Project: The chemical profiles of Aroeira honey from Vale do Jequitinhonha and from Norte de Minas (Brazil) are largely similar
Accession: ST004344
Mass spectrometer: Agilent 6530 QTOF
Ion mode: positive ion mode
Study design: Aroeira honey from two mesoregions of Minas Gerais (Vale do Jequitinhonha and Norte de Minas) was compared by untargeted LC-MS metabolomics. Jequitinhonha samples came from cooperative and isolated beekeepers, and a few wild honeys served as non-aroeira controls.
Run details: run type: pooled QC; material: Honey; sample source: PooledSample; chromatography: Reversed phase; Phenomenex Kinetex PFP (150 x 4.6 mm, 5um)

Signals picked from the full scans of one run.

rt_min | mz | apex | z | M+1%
6.64 | 375.126 | 1.1e3 | - | -
6.65 | 302.010 | 4.7e3 | - | -
6.65 | 321.099 | 1.6e3 | - | -
6.65 | 556.171 | 1.6e3 | - | -
6.65 | 317.984 | 1.5e3 | - | -
6.65 | 373.106 | 1.4e3 | - | -
6.65 | 392.096 | 1.2e3 | - | -
6.66 | 339.105 | 2.0e3 | - | -
6.66 | 247.114 | 1.4e3 | - | -
6.66 | 120.822 | 1.1e3 | - | -
6.66 | 453.104 | 1.1e3 | - | -
6.68 | 299.113 | 1.6e3 | - | -
6.68 | 454.172 | 1.5e3 | - | -
6.68 | 731.167 | 1.2e3 | - | -
6.69 | 233.134 | 1.3e3 | - | -
6.70 | 321.142 | 2.8e3 | - | -
6.70 | 293.178 | 1.3e3 | - | -
6.71 | 312.232 | 1.2e3 | - | -
6.73 | 201.066 | 1.9e3 | - | -
6.74 | 529.202 | 2.0e3 | - | -
6.74 | 184.097 | 1.8e3 | - | -
6.74 | 146.061 | 1.5e3 | - | -
6.75 | 220.117 | 4.7e3 | - | -
6.75 | 152.983 | 1.3e3 | - | -
6.75 | 202.106 | 2.1e3 | - | -
6.76 | 349.177 | 1.2e3 | - | -
6.76 | 156.138 | 1.2e3 | - | -
6.77 | 405.161 | 1.2e3 | - | -
6.78 | 162.130 | 1.8e3 | - | -
6.78 | 316.995 | 1.1e3 | - | -
6.78 | 143.058 | 1.1e3 | - | -
6.79 | 393.202 | 2.1e3 | - | -
6.79 | 132.099 | 1.5e3 | - | -
6.79 | 116.930 | 1.2e3 | - | -
6.80 | 283.124 | 1.8e3 | - | -
6.80 | 170.997 | 1.1e3 | - | -
6.80 | 446.202 | 4.0e3 | - | -
6.80 | 354.154 | 2.8e3 | - | -
6.80 | 150.112 | 2.1e3 | - | -
6.80 | 140.957 | 1.4e3 | - | -
6.80 | 441.803 | 1.4e3 | - | -
6.80 | 233.137 | 1.3e3 | - | -
6.80 | 322.127 | 1.2e3 | - | -
6.80 | 142.948 | 1.1e3 | - | -
6.81 | 322.131 | 1.1e3 | - | -
6.82 | 409.158 | 1.5e3 | - | -
6.83 | 134.097 | 2.3e3 | - | -
6.83 | 245.076 | 1.3e3 | - | -
6.84 | 342.107 | 1.9e3 | - | -
6.85 | 109.943 | 1.5e3 | - | -
6.86 | 230.129 | 3.0e3 | - | -
6.86 | 274.119 | 2.7e3 | - | -
6.86 | 156.078 | 1.7e3 | - | -
6.86 | 167.034 | 1.2e3 | - | -
6.86 | 258.125 | 1.2e3 | - | -
6.86 | 207.031 | 1.1e3 | - | -
6.86 | 315.157 | 1.7e3 | - | -
6.86 | 125.023 | 1.7e3 | - | -
6.86 | 138.964 | 1.6e3 | - | -
6.86 | 140.956 | 1.6e3 | - | -
6.86 | 256.108 | 1.5e3 | - | -
6.86 | 227.126 | 1.1e3 | - | -
6.87 | 329.172 | 2.5e3 | - | -
6.87 | 501.158 | 2.1e3 | - | -
6.87 | 393.297 | 1.7e3 | - | -
6.87 | 375.117 | 1.3e3 | - | -
6.87 | 207.035 | 1.1e3 | - | -
6.88 | 191.118 | 3.7e3 | - | -
6.88 | 173.108 | 2.8e3 | - | -
6.88 | 157.076 | 1.2e3 | - | -
6.89 | 121.029 | 2.5e3 | - | -
6.89 | 148.077 | 1.6e3 | - | -
6.89 | 316.995 | 1.3e3 | - | -
6.90 | 298.129 | 4.0e3 | - | -
6.90 | 132.044 | 3.7e3 | - | -
6.90 | 193.929 | 1.3e3 | - | -
6.91 | 188.071 | 2.3e3 | - | -
6.91 | 234.111 | 1.8e3 | - | -
6.91 | 262.108 | 1.7e3 | - | -
6.91 | 333.103 | 1.5e3 | - | -
6.91 | 141.958 | 1.2e3 | - | -
6.91 | 389.133 | 2.0e3 | - | -
6.91 | 150.113 | 1.9e3 | - | -
6.91 | 192.066 | 1.8e3 | - | -
6.91 | 205.096 | 1.7e3 | - | -
6.91 | 230.079 | 1.6e3 | - | -
6.91 | 166.959 | 1.6e3 | - | -
6.92 | 118.065 | 1.9e3 | - | -
6.93 | 136.076 | 4.2e3 | - | -
6.93 | 194.118 | 2.5e3 | - | -
6.93 | 281.122 | 2.0e3 | - | -
6.93 | 185.111 | 1.4e3 | - | -
6.93 | 105.034 | 1.1e3 | - | -
6.94 | 160.075 | 4.7e3 | - | -
6.94 | 144.101 | 1.2e3 | - | -
6.94 | 223.065 | 1.1e3 | - | -
6.94 | 401.192 | 1.1e3 | - | -
6.95 | 158.060 | 4.7e3 | - | -
6.96 | 156.138 | 1.3e3 | - | -
6.97 | 294.136 | 1.6e3 | - | -
6.97 | 309.123 | 1.5e3 | - | -
6.97 | 339.157 | 1.3e3 | - | -
6.97 | 311.074 | 3.1e3 | - | -
6.97 | 543.180 | 1.5e3 | - | -
6.97 | 405.156 | 1.2e3 | - | -
6.98 | 341.122 | 1.3e3 | - | -
6.98 | 231.082 | 1.1e3 | - | -
6.99 | 162.131 | 1.4e3 | - | -
6.99 | 250.109 | 1.4e3 | - | -
6.99 | 279.163 | 1.3e3 | - | -
7.00 | 414.269 | 1.4e3 | - | -
7.00 | 109.101 | 1.3e3 | - | -
7.01 | 204.102 | 1.6e3 | - | -
7.01 | 140.958 | 1.3e3 | - | -
7.01 | 301.190 | 1.2e3 | - | -
7.02 | 146.060 | 2.7e3 | - | -
7.02 | 111.044 | 1.4e3 | - | -
7.02 | 221.092 | 3.1e3 | - | -
7.03 | 116.071 | 1.1e3 | - | -
7.04 | 122.968 | 1.7e3 | - | -
7.04 | 227.124 | 1.6e3 | - | -
7.06 | 264.122 | 1.1e3 | - | -
7.06 | 224.092 | 1.1e3 | - | -
7.07 | 206.117 | 2.0e3 | - | -
7.07 | 102.943 | 1.2e3 | - | -
7.07 | 252.125 | 1.3e3 | - | -
7.08 | 139.040 | 1.1e3 | - | -
7.09 | 152.903 | 2.4e3 | - | -
7.09 | 260.092 | 2.2e3 | - | -
7.09 | 136.075 | 1.6e3 | - | -
7.09 | 391.283 | 1.6e3 | - | -
7.09 | 257.091 | 1.1e3 | - | -
7.10 | 170.996 | 1.2e3 | - | -
7.11 | 289.154 | 4.2e3 | 1 | 27
7.11 | 446.202 | 2.8e3 | - | -
7.12 | 116.929 | 1.3e3 | - | -
7.13 | 261.129 | 1.1e3 | - | -
7.13 | 501.156 | 1.7e3 | - | -
7.14 | 134.096 | 1.9e3 | - | -
7.14 | 151.086 | 1.4e3 | - | -
7.14 | 140.956 | 1.4e3 | - | -
7.14 | 234.908 | 1.2e3 | - | -
7.15 | 309.096 | 1.9e3 | - | -
7.15 | 243.121 | 1.8e3 | - | -
7.15 | 141.000 | 1.5e3 | - | -
7.15 | 142.947 | 1.4e3 | - | -
7.15 | 176.071 | 1.3e3 | - | -
7.15 | 513.375 | 1.1e3 | - | -
7.16 | 107.050 | 3.0e3 | - | -
7.16 | 123.100 | 2.2e3 | - | -
7.16 | 391.287 | 1.5e3 | - | -
7.16 | 286.155 | 1.2e3 | - | -
7.17 | 349.141 | 4.4e3 | - | -
7.17 | 512.376 | 1.6e3 | - | -
7.17 | 108.046 | 1.3e3 | - | -
7.17 | 371.120 | 1.1e3 | - | -
7.18 | 276.124 | 4.1e3 | 1 | 28
7.18 | 234.149 | 2.1e3 | - | -
7.18 | 268.144 | 2.0e3 | - | -
7.18 | 279.158 | 1.2e3 | - | -
7.18 | 133.928 | 1.7e3 | - | -
7.18 | 104.056 | 1.3e3 | - | -
7.18 | 144.081 | 1.1e3 | - | -
7.19 | 139.038 | 1.1e3 | - | -
7.20 | 311.136 | 1.8e3 | - | -
7.20 | 484.254 | 1.8e3 | - | -
7.20 | 329.169 | 1.8e3 | - | -
7.20 | 243.940 | 1.2e3 | - | -
7.21 | 345.108 | 1.4e3 | - | -
7.21 | 159.067 | 1.1e3 | - | -
7.22 | 173.108 | 3.0e3 | - | -
7.22 | 248.128 | 1.9e3 | - | -
7.22 | 389.178 | 1.2e3 | - | -
7.23 | 339.105 | 2.1e3 | 1 | 37
7.23 | 391.188 | 1.7e3 | - | -
7.24 | 140.955 | 1.5e3 | - | -
7.24 | 315.157 | 1.4e3 | - | -
7.24 | 173.107 | 3.5e3 | - | -
7.24 | 121.029 | 2.0e3 | - | -
7.24 | 175.920 | 1.5e3 | - | -
7.24 | 109.101 | 1.1e3 | - | -
7.25 | 292.118 | 1.7e3 | - | -
7.25 | 311.133 | 1.4e3 | - | -
7.25 | 104.009 | 1.2e3 | - | -
7.25 | 529.150 | 1.1e3 | - | -
7.26 | 233.136 | 1.5e3 | - | -
7.26 | 231.084 | 1.1e3 | - | -
7.27 | 309.058 | 3.7e3 | - | -
7.27 | 123.117 | 2.0e3 | - | -
7.27 | 289.098 | 1.8e3 | - | -
7.28 | 288.123 | 1.7e3 | - | -
7.28 | 150.113 | 1.6e3 | - | -
7.28 | 152.982 | 1.5e3 | - | -
7.29 | 166.086 | 2.0e3 | - | -
7.29 | 133.053 | 2.7e3 | 1 | 18
7.29 | 149.075 | 2.0e3 | - | -
7.29 | 132.045 | 1.2e3 | - | -
7.29 | 200.094 | 1.1e3 | - | -
7.29 | 234.905 | 1.1e3 | - | -
7.30 | 149.059 | 2.1e3 | - | -
7.30 | 194.118 | 2.1e3 | - | -
7.30 | 180.088 | 1.7e3 | - | -
7.30 | 108.043 | 1.3e3 | - | -
7.31 | 405.171 | 1.1e3 | - | -
7.32 | 154.087 | 3.3e3 | - | -
7.32 | 395.182 | 1.6e3 | - | -
7.32 | 100.958 | 1.5e3 | - | -
7.32 | 156.139 | 1.4e3 | - | -
7.32 | 135.044 | 1.1e3 | - | -
7.33 | 191.118 | 2.3e3 | - | -
7.33 | 192.104 | 1.5e3 | - | -
7.33 | 200.092 | 1.3e3 | - | -
7.33 | 140.959 | 1.1e3 | - | -
7.33 | 187.152 | 1.1e3 | - | -
7.34 | 208.133 | 2.9e3 | - | -
7.34 | 117.058 | 2.3e3 | - | -
7.34 | 142.086 | 1.7e3 | - | -
7.34 | 167.050 | 3.2e3 | - | -
7.35 | 111.061 | 2.9e3 | - | -
7.35 | 101.039 | 2.8e3 | - | -
7.35 | 185.110 | 1.5e3 | - | -
7.35 | 248.127 | 1.5e3 | - | -
7.35 | 222.024 | 1.4e3 | - | -
7.35 | 241.144 | 1.3e3 | - | -
7.35 | 351.079 | 1.3e3 | - | -
7.36 | 153.091 | 4.7e3 | - | -
7.36 | 109.046 | 2.9e3 | - | -
7.36 | 123.060 | 2.0e3 | - | -
7.36 | 389.178 | 1.7e3 | - | -
7.36 | 126.968 | 1.3e3 | - | -
7.37 | 223.130 | 1.9e3 | - | -
7.37 | 129.047 | 1.1e3 | - | -
7.38 | 130.087 | 1.4e3 | - | -
7.38 | 114.066 | 1.1e3 | - | -
7.39 | 292.116 | 1.5e3 | - | -
7.40 | 247.109 | 2.0e3 | - | -
7.40 | 467.202 | 1.8e3 | - | -
7.40 | 279.159 | 1.5e3 | - | -
7.40 | 154.976 | 1.2e3 | - | -
7.40 | 258.171 | 2.1e3 | - | -
7.40 | 128.951 | 2.1e3 | - | -
7.40 | 152.980 | 1.5e3 | - | -
7.40 | 509.175 | 1.4e3 | - | -
7.41 | 334.143 | 1.4e3 | - | -
7.41 | 137.964 | 1.3e3 | - | -
7.42 | 334.138 | 1.6e3 | - | -
7.42 | 223.063 | 1.1e3 | - | -
7.43 | 190.086 | 2.7e3 | - | -
7.43 | 145.076 | 1.9e3 | - | -
7.43 | 316.129 | 1.1e3 | - | -
7.44 | 305.113 | 1.8e3 | - | -
7.44 | 309.096 | 1.2e3 | - | -
7.45 | 135.054 | 1.7e3 | - | -
7.45 | 126.948 | 1.3e3 | - | -
7.45 | 162.091 | 1.2e3 | - | -
7.45 | 133.065 | 1.3e3 | - | -
7.45 | 218.932 | 1.1e3 | - | -
7.46 | 128.143 | 3.0e3 | - | -
7.46 | 154.050 | 3.0e3 | - | -
7.47 | 395.183 | 3.0e3 | 1 | 33
7.47 | 159.066 | 3.0e3 | - | -
7.47 | 103.057 | 1.1e3 | - | -
7.47 | 170.995 | 1.1e3 | - | -
7.48 | 111.044 | 1.4e3 | - | -
7.48 | 166.959 | 1.3e3 | - | -
7.49 | 310.092 | 2.4e3 | - | -
7.49 | 222.112 | 1.6e3 | - | -
7.49 | 264.123 | 1.4e3 | - | -
7.49 | 175.919 | 1.1e3 | - | -
7.50 | 311.078 | 2.2e3 | - | -
7.51 | 140.960 | 1.5e3 | - | -
7.52 | 113.964 | 3.1e3 | - | -
7.52 | 322.130 | 2.7e3 | - | -
7.52 | 300.181 | 2.1e3 | - | -
7.52 | 179.070 | 1.9e3 | - | -
7.52 | 161.060 | 1.7e3 | - | -
7.52 | 141.959 | 1.1e3 | - | -
7.52 | 189.077 | 1.1e3 | - | -
7.53 | 131.930 | 3.6e3 | - | -
7.53 | 149.059 | 2.6e3 | - | -
7.53 | 309.121 | 1.5e3 | - | -
7.53 | 193.930 | 1.5e3 | - | -
7.54 | 146.060 | 4.4e3 | 1 | 16
7.54 | 382.148 | 2.3e3 | 1 | 31
7.54 | 337.091 | 1.2e3 | - | -
7.54 | 225.110 | 1.1e3 | - | -
7.54 | 289.122 | 1.1e3 | - | -
7.55 | 185.111 | 1.9e3 | - | -
7.55 | 308.113 | 1.9e3 | - | -
7.55 | 391.283 | 1.4e3 | - | -
7.55 | 303.145 | 1.3e3 | - | -
7.56 | 170.996 | 1.4e3 | - | -
7.56 | 374.183 | 1.3e3 | - | -
7.57 | 313.129 | 4.0e3 | - | -
7.57 | 292.119 | 1.4e3 | - | -
7.57 | 545.125 | 1.3e3 | - | -
7.58 | 128.070 | 2.8e3 | - | -
7.58 | 137.060 | 2.5e3 | - | -
7.58 | 135.042 | 1.5e3 | - | -
7.58 | 281.104 | 1.1e3 | - | -
7.59 | 165.055 | 2.0e3 | - | -
7.59 | 281.100 | 1.5e3 | - | -
7.59 | 314.128 | 1.3e3 | - | -
7.59 | 591.120 | 1.1e3 | - | -
7.60 | 391.201 | 1.4e3 | - | -
7.60 | 114.066 | 1.2e3 | - | -
7.60 | 207.032 | 1.2e3 | - | -
7.60 | 167.034 | 1.1e3 | - | -
7.60 | 138.068 | 1.1e3 | - | -
7.61 | 136.076 | 4.1e3 | - | -
7.61 | 110.975 | 2.8e3 | - | -
7.61 | 502.191 | 1.8e3 | - | -
7.61 | 329.171 | 1.6e3 | - | -
7.61 | 391.287 | 1.4e3 | - | -
7.61 | 542.181 | 1.2e3 | - | -
7.61 | 127.073 | 1.1e3 | - | -
7.61 | 279.160 | 1.3e3 | - | -
7.64 | 202.086 | 2.0e3 | - | -
7.64 | 140.958 | 1.3e3 | - | -
7.64 | 302.196 | 1.1e3 | - | -
7.65 | 227.125 | 1.4e3 | - | -
7.65 | 298.099 | 1.3e3 | - | -
7.66 | 136.062 | 2.4e3 | - | -
7.66 | 127.039 | 1.9e3 | - | -
7.67 | 291.135 | 2.9e3 | 1 | 23
7.67 | 323.073 | 1.3e3 | - | -
7.68 | 153.139 | 3.6e3 | - | -
7.68 | 398.182 | 1.7e3 | - | -
7.68 | 161.063 | 1.6e3 | - | -
7.68 | 223.064 | 1.2e3 | - | -
7.71 | 334.126 | 2.2e3 | - | -
7.71 | 152.980 | 1.4e3 | - | -
7.71 | 141.001 | 1.4e3 | - | -
7.71 | 208.098 | 1.2e3 | - | -
7.71 | 142.948 | 1.2e3 | - | -
7.71 | 501.160 | 1.2e3 | - | -
7.72 | 165.102 | 4.4e3 | 1 | 14
7.72 | 241.945 | 1.9e3 | - | -
7.72 | 277.099 | 1.2e3 | - | -
7.73 | 121.064 | 4.5e3 | - | -
7.73 | 196.097 | 2.4e3 | - | -
7.73 | 389.178 | 2.2e3 | - | -
7.73 | 402.116 | 1.5e3 | - | -
7.73 | 281.135 | 1.4e3 | - | -
7.73 | 133.064 | 1.3e3 | - | -
7.74 | 312.144 | 3.2e3 | - | -
7.74 | 239.148 | 1.8e3 | - | -
7.74 | 160.111 | 1.1e3 | - | -
7.75 | 461.154 | 1.2e3 | - | -
7.75 | 414.269 | 1.2e3 | - | -
7.75 | 494.075 | 1.2e3 | - | -
7.75 | 175.087 | 1.1e3 | - | -
7.76 | 342.146 | 4.3e3 | - | -
7.76 | 262.135 | 3.1e3 | - | -
7.76 | 266.139 | 2.4e3 | - | -
7.76 | 275.106 | 1.8e3 | - | -
7.77 | 140.954 | 1.3e3 | - | -
7.77 | 311.133 | 1.3e3 | - | -
7.78 | 149.058 | 1.9e3 | - | -
7.78 | 323.131 | 1.5e3 | - | -
7.78 | 311.137 | 1.3e3 | - | -
7.78 | 194.117 | 1.2e3 | - | -
7.79 | 308.168 | 1.9e3 | - | -
7.79 | 320.185 | 1.6e3 | - | -
7.79 | 193.930 | 1.4e3 | - | -
7.80 | 290.160 | 3.6e3 | - | -
7.80 | 309.099 | 2.9e3 | - | -
7.80 | 234.150 | 1.5e3 | - | -
7.80 | 277.096 | 1.3e3 | - | -
7.81 | 247.109 | 4.1e3 | - | -
7.81 | 120.953 | 2.1e3 | - | -
7.81 | 265.022 | 1.4e3 | - | -
7.82 | 367.149 | 1.6e3 | - | -
7.82 | 376.079 | 1.2e3 | - | -
7.83 | 188.107 | 1.8e3 | - | -
7.83 | 216.978 | 1.3e3 | - | -
7.83 | 363.114 | 1.3e3 | - | -
7.83 | 245.083 | 1.2e3 | - | -
7.83 | 234.112 | 1.4e3 | - | -
7.83 | 279.159 | 1.3e3 | - | -
7.84 | 140.957 | 1.3e3 | - | -
7.84 | 138.963 | 1.2e3 | - | -
7.84 | 134.942 | 1.2e3 | - | -
7.85 | 114.065 | 1.3e3 | - | -
7.86 | 158.059 | 2.2e3 | - | -
7.86 | 264.123 | 1.6e3 | - | -
7.86 | 175.085 | 1.3e3 | - | -
7.86 | 353.303 | 1.2e3 | - | -
7.86 | 253.105 | 1.2e3 | - | -
7.87 | 275.110 | 2.4e3 | - | -
7.87 | 136.078 | 1.2e3 | - | -
7.87 | 257.092 | 1.1e3 | - | -
7.88 | 338.341 | 1.3e3 | - | -
7.88 | 289.094 | 1.1e3 | - | -
7.88 | 143.032 | 1.1e3 | - | -
7.88 | 347.086 | 1.1e3 | - | -
7.88 | 157.077 | 4.0e3 | - | -
7.88 | 323.113 | 1.3e3 | - | -
7.88 | 127.073 | 1.2e3 | - | -
7.88 | 123.100 | 1.2e3 | - | -
